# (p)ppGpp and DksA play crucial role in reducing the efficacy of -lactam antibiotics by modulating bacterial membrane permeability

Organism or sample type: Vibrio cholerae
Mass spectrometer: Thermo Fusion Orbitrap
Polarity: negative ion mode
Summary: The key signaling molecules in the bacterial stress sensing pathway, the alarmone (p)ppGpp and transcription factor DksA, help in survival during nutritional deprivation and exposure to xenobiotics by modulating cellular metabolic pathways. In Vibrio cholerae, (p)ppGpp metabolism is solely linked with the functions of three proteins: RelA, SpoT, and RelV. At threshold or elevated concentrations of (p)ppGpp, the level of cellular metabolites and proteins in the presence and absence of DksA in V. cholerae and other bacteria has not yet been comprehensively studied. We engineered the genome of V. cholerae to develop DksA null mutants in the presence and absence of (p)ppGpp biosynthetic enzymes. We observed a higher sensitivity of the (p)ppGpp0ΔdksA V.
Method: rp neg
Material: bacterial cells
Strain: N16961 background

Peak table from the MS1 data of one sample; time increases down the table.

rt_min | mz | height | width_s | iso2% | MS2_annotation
9.80 | 622.9950 | 4.4e4 | 34 | - |
9.80 | 617.0043 | 4.2e4 | 37 | - |
9.80 | 579.0075 | 3.8e4 | 39 | - |
9.83 | 481.2574 | 1.2e5 | 41 | - | LPG 16:1, C22H43O9P [M-H]-
9.83 | 547.0014 | 3.9e4 | 41 | - |
9.86 | 487.0000 | 3.8e4 | 32 | - |
9.89 | 787.4748 | 7.9e4 | 41 | - |
9.89 | 702.5084 | 5.2e4 | 41 | - |
9.89 | 851.4869 | 3.7e4 | 39 | - |
9.98 | 215.1653 | 1.9e5 | 5 | - |
10.01 | 295.1375 | 8.1e4 | 16 | - |
10.01 | 396.2158 | 3.9e4 | 11 | - |
10.04 | 233.1548 | 3.6e5 | 7 | - |
10.04 | 275.1655 | 1.6e5 | 7 | - |
10.04 | 440.2421 | 6.7e4 | 7 | - |
10.07 | 782.4956 | 3.7e5 | 34 | 10 | C40H74NNaO10P-
10.07 | 691.4559 | 1.1e5 | 34 | - | PG 30:1, C36H69O10P [M-H]-
10.07 | 850.4831 | 8.3e4 | 39 | - |
10.07 | 772.4672 | 3.8e4 | 39 | - |
10.10 | 714.5084 | 5.1e6 | 46 | 9 |
10.10 | 283.1375 | 1.5e5 | 9 | - | C15H23O3S-
10.10 | 422.2316 | 1.5e5 | 11 | - | LPE 14:1, C19H38NO7P [M-H]-
10.10 | 293.1796 | 9.3e4 | 9 | - | C14H29O4S-
10.10 | 717.5275 | 6.5e4 | 39 | - |
10.13 | 313.2386 | 8.9e4 | 9 | - |
10.16 | 483.2730 | 5.6e4 | 34 | - | LPG 16:0, C22H45O9P [M-H]-
10.19 | 241.1810 | 1.6e5 | 5 | - | C14H25O3-
10.19 | 466.2577 | 8.8e4 | 7 | - | C21H41NO8P-
10.19 | 717.5165 | 4.8e4 | 39 | - |
10.19 | 777.5041 | 3.9e4 | 34 | - |
10.25 | 265.2010 | 4.5e4 | 9 | - |
10.28 | 265.1480 | 3.5e7 | 7 | 4 |
10.28 | 333.1354 | 3.7e5 | 7 | - |
10.28 | 350.1255 | 5.8e4 | 9 | - |
10.28 | 980.6642 | 4.0e4 | 9 | - |
10.31 | 307.1585 | 2.3e5 | 9 | 72 |
10.36 | 299.2591 | 5.9e4 | 9 | - |
10.39 | 297.1532 | 1.3e7 | 11 | 4 | C16H25O3S-
10.39 | 424.2471 | 1.1e6 | 7 | - |
10.39 | 365.1405 | 1.9e5 | 11 | 5 | C17H26NaO5S-
10.39 | 250.1450 | 1.6e5 | 5 | - |
10.39 | 492.2345 | 4.3e4 | 5 | - |
10.42 | 704.4877 | 8.0e4 | 25 | 7 |
10.42 | 511.3042 | 4.5e4 | 12 | - |
10.45 | 276.1607 | 3.9e5 | 5 | - |
10.45 | 473.2827 | 1.7e5 | 12 | 5 | C28H42O4P-
10.48 | 243.1967 | 1.6e5 | 5 | - |
10.48 | 455.2416 | 1.5e5 | 7 | - | LPG 14:0, C20H41O9P [M-H]-
10.48 | 690.4984 | 8.9e4 | 32 | - |
10.51 | 267.1968 | 4.2e4 | 9 | - |
10.51 | 509.2886 | 3.7e4 | 32 | - |
10.54 | 450.2627 | 4.6e6 | 14 | 3 |
10.54 | 518.2501 | 2.1e5 | 7 | - |
10.54 | 297.2437 | 6.1e4 | 9 | - |
10.57 | 309.1745 | 4.4e6 | 7 | - | C14H29O5S-
10.57 | 747.5171 | 1.3e5 | 35 | - | C40H77O10P [M-H]-
10.57 | 377.1617 | 6.7e4 | 7 | - |
10.57 | 756.4803 | 6.6e4 | 32 | - |
10.60 | 279.1637 | 6.7e4 | 11 | - |
10.63 | 323.1686 | 1.6e5 | 19 | - | C18H27O3S-
10.63 | 321.1741 | 6.7e4 | 7 | - |
10.66 | 762.4390 | 9.1e4 | 9 | - |
10.69 | 311.1688 | 2.4e7 | 12 | 4 | C17H27O3S-
10.69 | 269.2124 | 1.4e6 | 7 | - |
10.69 | 481.2572 | 8.2e5 | 7 | - | LPG 16:1, C22H43O9P [M-H]-
10.69 | 275.1689 | 3.9e5 | 9 | 4 | C14H27O3S-
10.69 | 379.1561 | 2.9e5 | 14 | 4 | C18H28NaO5S-
10.72 | 353.2004 | 1.8e6 | 7 | 4 |
10.75 | 407.2206 | 4.9e4 | 14 | - |
10.78 | 688.4925 | 1.2e6 | 34 | - |
10.78 | 362.2467 | 1.7e5 | 7 | - |
10.81 | 397.2267 | 8.0e5 | 9 | 4 |
10.81 | 92.0070 | 7.1e4 | 9 | - |
10.81 | 742.5397 | 6.3e4 | 48 | 14 |
10.84 | 421.2267 | 3.7e6 | 9 | 4 |
10.87 | 482.2607 | 2.0e5 | 9 | - |
10.87 | 754.4644 | 8.0e4 | 16 | - |
10.90 | 686.4768 | 2.3e6 | 16 | - |
10.90 | 441.2528 | 2.9e5 | 9 | - |
10.90 | 730.4644 | 1.5e5 | 28 | 9 | C36H70NNaO10P-
10.92 | 452.2784 | 4.1e5 | 7 | - |
10.92 | 485.2791 | 1.2e5 | 9 | - |
10.95 | 662.4769 | 4.3e6 | 25 | 8 | PE 30:0, C35H70NO8P [M-H]-
10.98 | 293.1795 | 6.9e6 | 9 | 4 |
10.98 | 529.3054 | 4.6e4 | 7 | - |
11.04 | 325.1845 | 1.9e7 | 16 | 4 | C18H29O3S-
11.04 | 660.4613 | 3.8e5 | 19 | - |
11.04 | 988.6688 | 3.9e4 | 12 | 21 |
11.07 | 452.2784 | 5.2e6 | 7 | 3 |
11.07 | 478.2939 | 3.6e5 | 7 | - | LPE 18:1, C23H46NO7P [M-H]-
11.07 | 271.2280 | 1.3e5 | 5 | - |
11.07 | 520.2657 | 1.1e5 | 9 | - |
11.07 | 778.4702 | 6.0e4 | 5 | - |
11.10 | 337.1843 | 5.7e4 | 25 | - |
11.13 | 393.1719 | 1.4e5 | 16 | - |
11.19 | 690.5083 | 4.2e5 | 14 | 9 | PE 32:0, C37H74NO8P [M-H]-
11.22 | 478.2941 | 5.3e6 | 7 | 4 | LPE 18:1, C23H46NO7P [M-H]-
11.22 | 546.2815 | 1.7e5 | 11 | - |
11.25 | 719.4871 | 2.9e6 | 49 | 10 | PG 32:1, C38H73O10P [M-H]-
11.25 | 745.5026 | 1.2e6 | 65 | 13 | PG 34:2, C40H75O10P [M-H]-
11.25 | 693.4713 | 9.3e5 | 19 | 9 |
11.25 | 714.5082 | 3.8e5 | 16 | 10 | PE 34:2, C39H74NO8P [M-H]-
11.25 | 297.2437 | 2.2e5 | 7 | - |
11.25 | 728.5238 | 2.0e5 | 14 | 10 | PE 35:2, C40H76NO8P [M-H]-
11.25 | 80.9747 | 9.2e4 | 239 | - |
11.25 | 645.4506 | 8.4e4 | 40 | 13 | PA 32:1, C35H67O8P [M-H]-
11.25 | 733.5030 | 4.5e4 | 26 | - |
11.28 | 717.4714 | 5.3e5 | 48 | - | PG 32:2, C38H71O10P [M-H]-
11.28 | 787.4749 | 4.2e4 | 17 | - |
11.31 | 658.4455 | 6.1e4 | 10 | - |
11.31 | 271.2280 | 4.7e4 | 9 | - |
11.36 | 337.2058 | 6.8e5 | 9 | - |
11.36 | 409.2362 | 1.0e5 | 7 | - |
11.42 | 339.2001 | 1.7e7 | 18 | 4 |
11.42 | 483.2730 | 1.2e6 | 9 | 4 | LPG 16:0, C22H45O9P [M-H]-
11.42 | 407.1875 | 8.0e4 | 19 | - |
11.42 | 68.9955 | 4.5e4 | 106 | - |
11.48 | 351.2904 | 8.9e4 | 7 | - | C22H39O3-
11.48 | 449.3122 | 4.3e4 | 7 | - |
11.51 | 492.3098 | 8.2e4 | 7 | - |
11.51 | 303.2001 | 3.7e4 | 14 | - |
11.54 | 690.4986 | 6.0e5 | 33 | - |
11.57 | 381.2317 | 2.3e5 | 11 | 4 |
11.63 | 367.2313 | 3.9e4 | 18 | - |
11.66 | 509.2886 | 1.4e6 | 9 | 4 |
11.66 | 691.5010 | 9.7e4 | 34 | - |
11.66 | 353.1427 | 3.9e4 | 7 | - |
11.69 | 688.4927 | 6.3e6 | 37 | - |
11.69 | 660.4614 | 2.2e5 | 21 | - |
11.69 | 132.9233 | 9.4e4 | 62 | - |
11.69 | 116.9207 | 5.8e4 | 58 | 16 |
11.71 | 115.9205 | 5.0e5 | 64 | - |
11.71 | 130.9440 | 3.3e5 | 60 | - |
11.71 | 100.9334 | 2.9e5 | 60 | - |
11.71 | 756.4799 | 2.3e5 | 42 | 10 |
11.71 | 425.2581 | 1.4e5 | 9 | - |
11.71 | 110.9756 | 1.0e5 | 27 | - |
11.71 | 375.2754 | 8.0e4 | 9 | - |
11.71 | 702.5084 | 6.3e4 | 30 | - |
11.71 | 429.1951 | 5.0e4 | 7 | - |
11.71 | 131.9442 | 4.0e4 | 57 | - |
11.71 | 209.0043 | 3.9e4 | 103 | - |
11.74 | 691.4559 | 6.7e4 | 23 | - | PG 30:1, C36H69O10P [M-H]-
11.74 | 226.9949 | 5.2e4 | 106 | - |
11.74 | 176.9980 | 4.7e4 | 102 | - |
11.74 | 82.9717 | 4.1e4 | 360 | - |
11.77 | 194.9886 | 4.5e4 | 108 | - |
11.77 | 130.9924 | 4.3e4 | 72 | - |
11.80 | 818.4509 | 7.4e4 | 20 | 12 |
11.80 | 144.9917 | 4.0e4 | 58 | - |
11.80 | 751.4883 | 3.8e4 | 36 | - |
11.83 | 469.2842 | 3.7e4 | 11 | - |
11.86 | 714.5083 | 2.0e6 | 20 | 10 | PE 34:2, C39H74NO8P [M-H]-
11.86 | 844.4665 | 3.8e4 | 16 | - |
11.89 | 782.4958 | 1.0e5 | 18 | 13 |
11.89 | 787.4749 | 5.9e4 | 20 | - |
11.92 | 174.9560 | 1.3e6 | 41 | 1 |
11.92 | 304.9142 | 1.3e5 | 23 | - |
11.92 | 353.2157 | 7.8e4 | 48 | - | C20H33O3S-
11.92 | 162.8390 | 5.1e4 | 18 | - |
11.92 | 144.9233 | 4.4e4 | 67 | - |
11.92 | 824.4677 | 3.7e4 | 23 | 21 |
11.95 | 662.4774 | 7.1e4 | 18 | - | PE 30:0, C35H70NO8P [M-H]-
11.95 | 160.8419 | 5.6e4 | 16 | - |
11.98 | 164.9272 | 1.1e5 | 30 | - |
11.98 | 180.8620 | 6.0e4 | 18 | - |
11.98 | 134.8751 | 4.9e4 | 18 | - |
11.98 | 288.9367 | 4.1e4 | 30 | - |
12.01 | 170.8332 | 3.9e5 | 14 | 50 |
12.01 | 242.9437 | 3.0e5 | 37 | - |
12.01 | 168.8362 | 2.7e5 | 14 | - |
12.01 | 191.9462 | 1.6e5 | 34 | - |
12.01 | 310.9312 | 1.4e5 | 34 | - |
12.01 | 174.8290 | 8.3e4 | 16 | - |
12.01 | 146.9612 | 7.3e4 | 41 | - |
12.01 | 372.9016 | 6.3e4 | 25 | - |
12.01 | 136.8721 | 6.2e4 | 16 | - |
12.01 | 440.8892 | 6.0e4 | 23 | - |
12.01 | 178.8650 | 4.7e4 | 18 | - |
12.01 | 197.8522 | 4.7e4 | 12 | - |
12.01 | 174.8272 | 3.9e4 | 18 | 71 |
12.04 | 259.9338 | 7.1e4 | 36 | - |
12.04 | 395.9089 | 4.6e4 | 32 | - |
12.04 | 232.9148 | 4.5e4 | 34 | - |
12.04 | 508.8766 | 4.3e4 | 25 | - |
12.07 | 378.9186 | 1.1e5 | 34 | - |
12.07 | 327.9213 | 4.4e4 | 34 | - |
12.10 | 226.9660 | 6.3e4 | 46 | - |
12.13 | 119.9468 | 1.0e5 | 62 | - |
12.13 | 198.9227 | 4.0e4 | 30 | - |
12.13 | 294.9536 | 3.7e4 | 37 | - |
12.16 | 102.9566 | 9.7e4 | 89 | - |
12.16 | 514.8935 | 3.7e4 | 39 | - |
12.19 | 446.9061 | 5.6e4 | 36 | - |
12.22 | 248.9606 | 1.6e5 | 57 | - |
12.25 | 316.9481 | 8.8e4 | 58 | - |
12.28 | 128.9594 | 5.0e4 | 30 | - |
12.28 | 238.9318 | 4.2e4 | 48 | - |
12.37 | 333.9383 | 4.1e4 | 55 | - |
12.40 | 180.9732 | 1.8e5 | 59 | - |
